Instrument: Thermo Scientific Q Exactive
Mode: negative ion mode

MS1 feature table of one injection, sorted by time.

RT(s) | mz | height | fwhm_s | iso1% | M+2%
497 | 206.058 | 6.2e4 | 5 | - | -
497 | 403.555 | 5.6e4 | 5 | - | -
497 | 202.029 | 3.8e4 | 50 | - | -
497 | 175.016 | 3.1e4 | 9 | - | -
498 | 141.071 | 3.6e5 | 4 | 5 | -
498 | 83.049 | 5.6e4 | 8 | - | -
498 | 245.103 | 6.3e4 | 61 | - | -
498 | 335.065 | 5.4e4 | 10 | - | -
499 | 179.038 | 1.5e5 | 17 | - | -
499 | 304.115 | 8.0e4 | 7 | - | -
499 | 613.140 | 5.1e4 | 7 | - | -
499 | 92.025 | 6.0e4 | 74 | - | -
500 | 103.957 | 1.7e5 | 65 | - | -
500 | 123.858 | 6.1e4 | 8 | - | -
500 | 217.108 | 4.8e4 | 15 | - | -
500 | 155.065 | 4.0e4 | 20 | - | -
501 | 83.001 | 5.6e4 | 8 | - | -
502 | 571.067 | 1.1e5 | 10 | - | -
502 | 565.047 | 1.0e5 | 8 | 23 | -
502 | 149.945 | 2.5e5 | 67 | - | -
502 | 568.058 | 4.4e4 | 8 | - | -
503 | 105.955 | 7.9e4 | 55 | - | -
504 | 282.948 | 9.5e4 | 9 | - | -
504 | 98.964 | 6.2e4 | 6 | - | -
504 | 125.945 | 4.3e4 | 17 | - | -
504 | 276.931 | 3.2e4 | 15 | - | -
504 | 178.963 | 1.6e5 | 7 | - | -
504 | 216.909 | 1.1e5 | 4 | - | -
504 | 118.942 | 7.6e4 | 7 | - | -
504 | 194.927 | 6.6e4 | 4 | - | -
504 | 238.891 | 5.9e4 | 5 | - | -
504 | 97.959 | 5.8e4 | 6 | - | -
505 | 200.945 | 2.2e5 | 9 | - | -
505 | 260.873 | 7.2e4 | 5 | - | -
505 | 240.938 | 3.3e4 | 8 | - | -
505 | 175.025 | 8.5e4 | 7 | - | -
505 | 123.947 | 5.9e4 | 18 | - | -
506 | 123.859 | 3.9e4 | 4 | - | -
507 | 192.988 | 4.5e4 | 13 | - | -
507 | 189.052 | 3.4e4 | 8 | - | -
507 | 217.108 | 4.1e4 | 16 | - | -
509 | 140.963 | 2.5e5 | 4 | - | -
509 | 106.041 | 1.4e5 | 92 | - | -
510 | 128.045 | 4.7e4 | 100 | - | -
510 | 140.964 | 2.7e5 | 7 | - | -
511 | 148.906 | 1.2e5 | 5 | - | -
512 | 83.001 | 3.7e4 | 14 | - | -
512 | 151.026 | 7.3e4 | 61 | - | -
512 | 155.065 | 3.2e4 | 20 | - | -
513 | 275.125 | 8.4e4 | 10 | - | -
513 | 428.059 | 3.7e4 | 10 | - | -
515 | 141.071 | 3.1e5 | 3 | - | -
516 | 766.107 | 3.8e4 | 7 | - | -
516 | 393.541 | 3.4e4 | 7 | - | -
516 | 171.006 | 3.3e5 | 10 | 12 | 13
516 | 219.562 | 1.0e5 | 6 | - | -
516 | 440.132 | 3.7e4 | 7 | - | -
517 | 628.056 | 5.2e4 | 6 | - | -
518 | 302.533 | 8.7e4 | 6 | 21 | -
518 | 606.074 | 3.5e5 | 6 | 16 | 6
518 | 148.906 | 1.1e5 | 10 | - | -
520 | 314.946 | 6.0e4 | 48 | - | -
521 | 83.049 | 4.4e4 | 9 | - | -
522 | 217.072 | 5.7e4 | 11 | - | -
523 | 744.105 | 4.7e4 | 7 | - | -
523 | 684.084 | 4.3e4 | 7 | - | -
524 | 540.053 | 1.4e5 | 10 | 19 | -
524 | 120.987 | 3.1e4 | 70 | - | -
524 | 140.963 | 3.1e5 | 6 | 5 | -
526 | 203.056 | 6.8e4 | 40 | - | -
526 | 220.996 | 4.7e4 | 58 | - | -
527 | 141.071 | 3.1e5 | 6 | 5 | -
527 | 148.906 | 8.4e4 | 4 | - | -
529 | 218.006 | 1.4e5 | 50 | - | -
529 | 100.926 | 6.0e4 | 22 | - | -
529 | 120.020 | 3.1e4 | 81 | - | -
530 | 323.029 | 2.3e5 | 10 | 9 | -
530 | 299.006 | 9.4e4 | 52 | - | -
530 | 252.486 | 7.5e4 | 9 | - | -
530 | 337.001 | 6.2e4 | 13 | - | -
530 | 217.108 | 4.2e4 | 37 | - | -
530 | 156.944 | 4.1e4 | 16 | - | -
531 | 140.963 | 2.9e5 | 7 | - | -
531 | 221.060 | 5.1e4 | 15 | - | -
531 | 256.996 | 4.3e4 | 39 | - | -
531 | 300.049 | 4.1e4 | 14 | - | -
531 | 148.906 | 8.5e4 | 4 | - | -
531 | 236.953 | 4.6e4 | 19 | - | -
531 | 115.921 | 4.1e4 | 38 | - | -
532 | 159.939 | 2.0e5 | 15 | - | -
532 | 117.929 | 2.0e5 | 24 | 7 | -
532 | 114.934 | 8.4e4 | 21 | - | -
532 | 613.140 | 8.3e4 | 6 | 23 | -
532 | 118.927 | 4.9e4 | 22 | - | -
532 | 161.936 | 4.7e4 | 17 | - | -
532 | 142.925 | 4.1e4 | 15 | - | -
533 | 134.895 | 2.6e5 | 35 | - | -
533 | 144.916 | 4.2e4 | 24 | - | -
534 | 174.992 | 2.5e5 | 60 | - | -
534 | 148.906 | 7.6e4 | 24 | - | -
534 | 187.905 | 3.1e4 | 22 | - | -
536 | 571.068 | 2.5e5 | 6 | 11 | -
536 | 565.047 | 1.9e5 | 8 | 23 | 11
536 | 568.057 | 8.6e4 | 7 | 35 | -
536 | 593.049 | 3.6e4 | 6 | - | -
537 | 141.071 | 2.4e5 | 18 | - | -
538 | 105.955 | 4.5e4 | 9 | - | -
539 | 136.892 | 9.1e4 | 32 | - | -
539 | 132.982 | 4.3e4 | 49 | - | -
540 | 165.019 | 2.1e5 | 13 | 9 | -
541 | 141.071 | 1.4e5 | 6 | - | -
541 | 83.001 | 3.6e4 | 4 | - | -
542 | 205.072 | 1.5e5 | 9 | - | -
542 | 198.954 | 7.7e4 | 31 | - | -
542 | 95.980 | 5.1e4 | 92 | - | -
544 | 161.045 | 2.3e5 | 11 | - | -
544 | 76.970 | 6.1e4 | 139 | - | -
545 | 98.972 | 2.2e5 | 10 | - | -
545 | 173.045 | 1.3e5 | 175 | - | -
545 | 191.056 | 8.8e4 | 20 | - | -
545 | 356.104 | 3.1e4 | 24 | - | -
546 | 129.019 | 2.3e5 | 22 | - | -
546 | 156.997 | 5.6e4 | 14 | - | -
546 | 280.957 | 4.4e4 | 31 | - | -
546 | 275.125 | 3.5e5 | 6 | 12 | -
546 | 131.035 | 2.4e5 | 11 | 5 | -
546 | 304.061 | 5.8e4 | 6 | - | -
546 | 297.107 | 3.6e4 | 7 | - | -
546 | 215.056 | 3.4e4 | 21 | - | -
547 | 354.061 | 3.9e4 | 5 | - | -
548 | 96.976 | 2.0e5 | 20 | - | -
548 | 189.040 | 8.3e4 | 23 | - | -
548 | 123.027 | 3.4e4 | 20 | - | -
548 | 193.026 | 7.7e4 | 3 | - | -
549 | 179.038 | 1.5e5 | 37 | - | -
549 | 205.035 | 1.4e5 | 13 | - | -
549 | 192.911 | 3.1e4 | 16 | - | -
550 | 177.040 | 6.3e4 | 21 | - | -
550 | 157.014 | 4.2e4 | 10 | - | -
551 | 175.025 | 1.6e5 | 15 | - | -
551 | 448.004 | 1.3e5 | 9 | - | -
551 | 168.043 | 4.5e4 | 11 | - | -
553 | 265.042 | 8.5e4 | 22 | - | -
553 | 195.906 | 8.1e4 | 35 | - | -
553 | 585.047 | 6.7e4 | 8 | - | -
553 | 240.871 | 4.0e4 | 11 | - | -
553 | 601.009 | 3.6e4 | 6 | - | -
553 | 579.027 | 2.7e5 | 8 | 20 | -
553 | 289.010 | 1.2e5 | 7 | 20 | -
553 | 259.022 | 7.7e4 | 12 | - | -
553 | 582.037 | 3.3e4 | 7 | - | -
554 | 83.050 | 4.2e4 | 10 | - | -
554 | 105.955 | 3.8e4 | 7 | - | -
554 | 292.020 | 3.5e4 | 5 | - | -
554 | 141.071 | 1.9e5 | 7 | - | -
556 | 140.964 | 1.9e5 | 6 | - | -
556 | 260.976 | 5.5e4 | 4 | - | -
556 | 164.021 | 4.8e4 | 9 | - | -
556 | 282.958 | 3.9e4 | 3 | - | -
556 | 247.057 | 3.5e4 | 4 | - | -
556 | 235.046 | 6.6e4 | 10 | - | -
557 | 173.009 | 1.1e5 | 7 | - | -
557 | 293.997 | 1.1e5 | 3 | - | -
557 | 337.040 | 5.2e4 | 3 | - | -
557 | 217.016 | 5.0e4 | 4 | - | -
557 | 298.931 | 4.8e4 | 4 | - | -
557 | 252.987 | 4.7e4 | 5 | - | -
557 | 297.000 | 4.6e4 | 2 | - | -
557 | 247.962 | 4.2e4 | 2 | - | -
557 | 161.009 | 4.0e4 | 8 | - | -
557 | 156.936 | 3.2e4 | 5 | - | -
558 | 186.992 | 9.0e4 | 3 | - | -
558 | 336.887 | 7.2e4 | 4 | - | -
558 | 163.025 | 4.6e4 | 9 | - | -
558 | 114.020 | 4.3e4 | 8 | - | -
558 | 157.006 | 3.5e4 | 20 | - | -
558 | 269.910 | 2.2e5 | 3 | - | -
558 | 505.978 | 2.1e5 | 5 | 12 | -
558 | 266.900 | 1.6e5 | 4 | - | -
558 | 267.952 | 1.5e5 | 3 | - | -
558 | 152.986 | 1.1e5 | 7 | - | -
558 | 434.864 | 4.5e4 | 5 | - | -
558 | 355.978 | 4.2e4 | 6 | - | -
558 | 378.886 | 3.5e4 | 4 | - | -
558 | 135.021 | 3.5e4 | 6 | - | -
559 | 287.921 | 1.4e5 | 3 | - | -
559 | 285.963 | 1.2e5 | 4 | - | -
559 | 264.942 | 1.1e5 | 3 | - | -
559 | 284.911 | 9.8e4 | 4 | - | -
559 | 523.998 | 9.3e4 | 7 | - | -
559 | 282.953 | 9.1e4 | 4 | - | -
559 | 273.002 | 8.2e4 | 8 | - | -
559 | 264.952 | 5.9e4 | 6 | - | -
559 | 322.044 | 5.9e4 | 5 | - | -
559 | 210.992 | 5.8e4 | 11 | - | -
559 | 194.927 | 5.6e4 | 4 | - | -
559 | 162.893 | 5.2e4 | 7 | - | -
559 | 191.105 | 4.6e4 | 12 | - | -
559 | 118.999 | 3.9e4 | 11 | - | -
559 | 158.916 | 2.1e5 | 4 | - | -
559 | 140.963 | 1.6e5 | 7 | - | -
559 | 138.971 | 5.6e4 | 22 | - | -
559 | 532.840 | 5.1e4 | 4 | - | -
559 | 198.017 | 3.4e4 | 6 | - | -
560 | 296.982 | 1.7e5 | 13 | 16 | 12
560 | 186.992 | 1.1e5 | 3 | - | -
560 | 178.922 | 7.9e4 | 3 | - | -
560 | 267.962 | 6.5e4 | 7 | - | -
560 | 156.895 | 3.8e4 | 10 | - | -
560 | 373.988 | 3.5e4 | 3 | - | -
560 | 186.965 | 7.1e4 | 16 | - | -
560 | 98.964 | 3.5e4 | 5 | - | -
561 | 209.030 | 4.5e4 | 8 | - | -
561 | 219.012 | 3.7e4 | 5 | - | -
561 | 215.987 | 3.3e4 | 6 | - | -
562 | 159.965 | 3.5e5 | 24 | - | -
562 | 338.066 | 1.1e5 | 6 | - | -
562 | 496.108 | 3.4e4 | 8 | - | -
562 | 176.860 | 1.4e5 | 14 | - | -
562 | 383.949 | 8.1e4 | 7 | - | -
562 | 608.835 | 8.1e4 | 16 | - | -
562 | 78.966 | 6.2e4 | 10 | - | -
562 | 156.005 | 5.5e4 | 171 | - | -
562 | 296.895 | 3.9e4 | 5 | - | -
562 | 326.187 | 3.7e4 | 16 | - | -
562 | 78.969 | 3.6e4 | 5 | - | -
562 | 236.948 | 3.6e4 | 4 | - | -
562 | 288.997 | 3.5e4 | 9 | - | -
562 | 180.977 | 3.3e4 | 12 | - | -
562 | 78.914 | 3.2e4 | 13 | - | -
562 | 212.978 | 3.1e4 | 7 | - | -
563 | 285.972 | 2.7e5 | 9 | - | -
563 | 97.974 | 2.3e5 | 17 | - | -
563 | 282.962 | 1.9e5 | 9 | - | -
563 | 177.011 | 1.7e5 | 7 | - | -
563 | 195.950 | 1.1e5 | 9 | - | -
563 | 198.983 | 7.3e4 | 21 | - | -
563 | 116.983 | 7.1e4 | 9 | - | -
563 | 139.980 | 6.7e4 | 8 | - | -
563 | 782.806 | 3.6e4 | 6 | - | -
563 | 398.886 | 2.0e5 | 10 | - | -
563 | 232.902 | 6.5e4 | 11 | - | -
563 | 293.958 | 6.2e4 | 8 | - | -
563 | 392.904 | 4.7e4 | 13 | - | -
563 | 97.959 | 4.5e4 | 22 | - | -
563 | 742.883 | 4.4e4 | 8 | - | -
563 | 225.004 | 3.5e4 | 22 | - | -
563 | 98.949 | 3.1e4 | 9 | - | -
564 | 512.822 | 2.3e5 | 13 | - | -
564 | 586.854 | 2.0e5 | 10 | - | -
564 | 610.799 | 1.4e5 | 11 | - | -
564 | 202.932 | 1.3e5 | 12 | - | -
564 | 410.563 | 9.0e4 | 6 | 38 | -
564 | 644.906 | 7.4e4 | 17 | - | -
564 | 684.831 | 6.4e4 | 10 | - | -
564 | 220.943 | 5.3e4 | 17 | - | -
564 | 295.986 | 5.2e4 | 7 | - | -
564 | 495.866 | 5.0e4 | 8 | - | -
564 | 290.948 | 4.3e4 | 8 | - | -
564 | 538.819 | 3.6e4 | 3 | - | -
564 | 334.879 | 2.8e5 | 21 | - | -
564 | 414.846 | 2.0e5 | 7 | - | -
564 | 510.858 | 1.5e5 | 21 | - | -
564 | 278.949 | 8.2e4 | 9 | - | -
564 | 175.946 | 7.9e4 | 21 | - | -
564 | 300.909 | 6.3e4 | 13 | - | -
564 | 380.939 | 5.3e4 | 7 | - | -
564 | 330.879 | 4.1e4 | 6 | - | -
564 | 360.876 | 3.8e4 | 6 | - | -
565 | 178.940 | 2.7e5 | 9 | - | -
565 | 98.956 | 2.7e5 | 24 | - | -
565 | 294.927 | 1.6e5 | 10 | - | -
565 | 236.903 | 1.6e5 | 13 | - | -
565 | 496.863 | 1.3e5 | 10 | - | -
565 | 458.853 | 6.4e4 | 11 | - | -
565 | 316.869 | 3.4e4 | 5 | - | -
565 | 423.161 | 3.3e4 | 12 | - | -
566 | 140.977 | 2.4e5 | 21 | - | -
566 | 292.764 | 6.2e4 | 9 | - | -
566 | 500.971 | 6.0e4 | 8 | - | -
566 | 280.909 | 5.8e4 | 26 | - | -
566 | 132.946 | 5.5e4 | 15 | - | -
566 | 196.010 | 4.1e4 | 4 | - | -
566 | 339.200 | 3.3e4 | 18 | - | -
566 | 363.019 | 3.2e4 | 6 | - | -
566 | 196.933 | 3.2e4 | 15 | - | -
566 | 140.964 | 1.2e5 | 10 | - | -
566 | 362.051 | 8.9e4 | 9 | - | -
566 | 138.980 | 5.7e4 | 15 | - | -
566 | 177.940 | 5.0e4 | 9 | - | -
566 | 293.085 | 4.9e4 | 13 | - | -
566 | 179.976 | 3.8e4 | 10 | - | -
566 | 153.056 | 3.2e4 | 7 | - | -
567 | 96.959 | 1.5e5 | 7 | - | -
567 | 96.930 | 7.4e4 | 5 | - | -
567 | 397.889 | 5.6e4 | 9 | - | -
567 | 96.982 | 4.3e4 | 15 | - | -
567 | 96.951 | 3.7e4 | 10 | - | -
567 | 97.071 | 3.6e4 | 8 | - | -
567 | 293.928 | 3.2e4 | 11 | - | -
567 | 706.812 | 4.8e4 | 8 | - | -
567 | 506.991 | 4.6e4 | 3 | - | -
567 | 193.108 | 3.4e4 | 10 | - | -
568 | 122.966 | 4.8e4 | 3 | - | -
568 | 98.964 | 4.6e4 | 6 | - | -
568 | 297.153 | 1.0e5 | 98 | - | -
568 | 196.982 | 5.2e4 | 7 | - | -
568 | 432.856 | 3.5e4 | 9 | - | -
569 | 130.061 | 1.0e5 | 163 | - | -
570 | 409.145 | 5.7e4 | 9 | - | -
570 | 97.976 | 4.0e4 | 8 | - | -
570 | 201.936 | 3.4e4 | 8 | - | -
571 | 425.080 | 1.0e5 | 9 | - | -
571 | 287.921 | 7.8e4 | 12 | - | -
571 | 289.115 | 4.1e4 | 6 | - | -
572 | 198.893 | 3.6e5 | 13 | 7 | -
572 | 226.830 | 4.6e4 | 6 | - | -
573 | 117.929 | 2.2e5 | 5 | - | -
573 | 179.884 | 1.9e5 | 12 | - | -
573 | 294.871 | 1.1e5 | 10 | - | -
573 | 176.890 | 9.5e4 | 12 | - | -
573 | 118.927 | 6.2e4 | 14 | - | -
573 | 99.047 | 4.5e4 | 20 | - | -
573 | 156.944 | 3.8e4 | 15 | - | -
573 | 276.851 | 3.5e4 | 7 | - | -
573 | 135.895 | 4.1e4 | 12 | - | -
574 | 211.001 | 6.4e4 | 10 | - | -
574 | 180.900 | 6.3e4 | 10 | - | -
574 | 180.883 | 5.2e4 | 9 | - | -
574 | 134.895 | 2.9e5 | 14 | - | -
574 | 114.934 | 1.0e5 | 13 | - | -
575 | 294.862 | 3.7e4 | 9 | - | -
575 | 216.854 | 3.3e4 | 6 | - | -
575 | 99.926 | 2.1e5 | 15 | - | -
575 | 115.921 | 7.4e4 | 14 | - | -
576 | 160.935 | 2.4e5 | 15 | - | -
576 | 140.964 | 1.6e5 | 5 | - | -
576 | 159.939 | 1.1e5 | 15 | - | -
576 | 136.892 | 1.0e5 | 13 | - | -
576 | 294.825 | 5.6e4 | 7 | - | -
577 | 196.886 | 1.4e5 | 10 | - | -
577 | 156.998 | 8.6e4 | 97 | - | -
577 | 174.934 | 5.3e4 | 14 | - | -
577 | 161.914 | 4.7e4 | 9 | - | -
577 | 354.838 | 3.3e4 | 17 | - | -
578 | 98.964 | 3.7e4 | 15 | - | -
578 | 180.033 | 3.6e4 | 10 | - | -
578 | 434.864 | 5.6e4 | 29 | - | -
578 | 352.890 | 4.1e4 | 21 | - | -
578 | 630.817 | 3.7e4 | 14 | - | -
580 | 274.872 | 8.0e4 | 23 | - | -
580 | 290.515 | 5.2e4 | 5 | - | -
580 | 289.010 | 3.1e5 | 6 | - | -
580 | 194.927 | 7.9e4 | 12 | - | -
580 | 323.028 | 5.3e4 | 7 | - | -
580 | 532.840 | 4.1e4 | 30 | - | -
580 | 363.019 | 3.2e4 | 8 | - | -
581 | 402.995 | 3.4e5 | 7 | 12 | -
581 | 78.937 | 2.9e5 | 3 | - | -
581 | 78.982 | 2.9e5 | 7 | - | -
581 | 582.037 | 2.4e5 | 6 | 22 | 20
581 | 265.042 | 1.8e5 | 10 | - | -
581 | 113.025 | 1.2e5 | 10 | - | -
581 | 292.020 | 8.7e4 | 5 | - | -
581 | 194.860 | 5.2e4 | 5 | - | -
581 | 289.512 | 5.2e4 | 5 | - | -
581 | 262.032 | 4.9e4 | 10 | - | -
581 | 196.807 | 4.5e4 | 3 | - | -
581 | 601.008 | 3.3e4 | 4 | - | -
581 | 175.025 | 6.9e4 | 7 | - | -
582 | 105.955 | 3.2e4 | 7 | - | -
583 | 259.022 | 1.2e5 | 9 | - | -
583 | 701.942 | 4.4e4 | 10 | - | -
583 | 263.976 | 3.2e4 | 7 | - | -
584 | 603.965 | 2.5e5 | 8 | 15 | -
584 | 252.490 | 2.3e5 | 10 | 22 | -
584 | 527.970 | 1.8e5 | 10 | 13 | -
584 | 254.959 | 9.8e4 | 24 | - | -
584 | 293.486 | 7.6e4 | 9 | - | -
584 | 587.978 | 4.9e4 | 10 | - | -
584 | 312.464 | 6.7e4 | 8 | - | -
584 | 301.474 | 3.9e4 | 8 | - | -
586 | 140.963 | 1.7e5 | 7 | - | -
586 | 505.622 | 4.6e4 | 8 | - | -
586 | 83.001 | 4.2e4 | 14 | - | -
587 | 98.974 | 3.5e5 | 11 | - | -
587 | 506.351 | 4.5e4 | 10 | - | -
587 | 263.475 | 1.2e5 | 8 | - | -
587 | 625.947 | 8.8e4 | 10 | - | -
588 | 372.927 | 3.7e4 | 10 | - | -
588 | 370.969 | 3.7e4 | 8 | - | -
588 | 723.924 | 3.5e4 | 10 | - | -
589 | 370.978 | 1.6e5 | 7 | - | -
590 | 279.022 | 1.4e5 | 8 | - | -
590 | 402.011 | 1.3e5 | 10 | - | -
590 | 312.172 | 3.5e4 | 49 | - | -
590 | 376.999 | 3.3e4 | 8 | - | -
590 | 652.171 | 3.2e4 | 11 | - | -
590 | 156.998 | 7.8e4 | 8 | - | -
590 | 276.012 | 5.4e4 | 8 | - | -
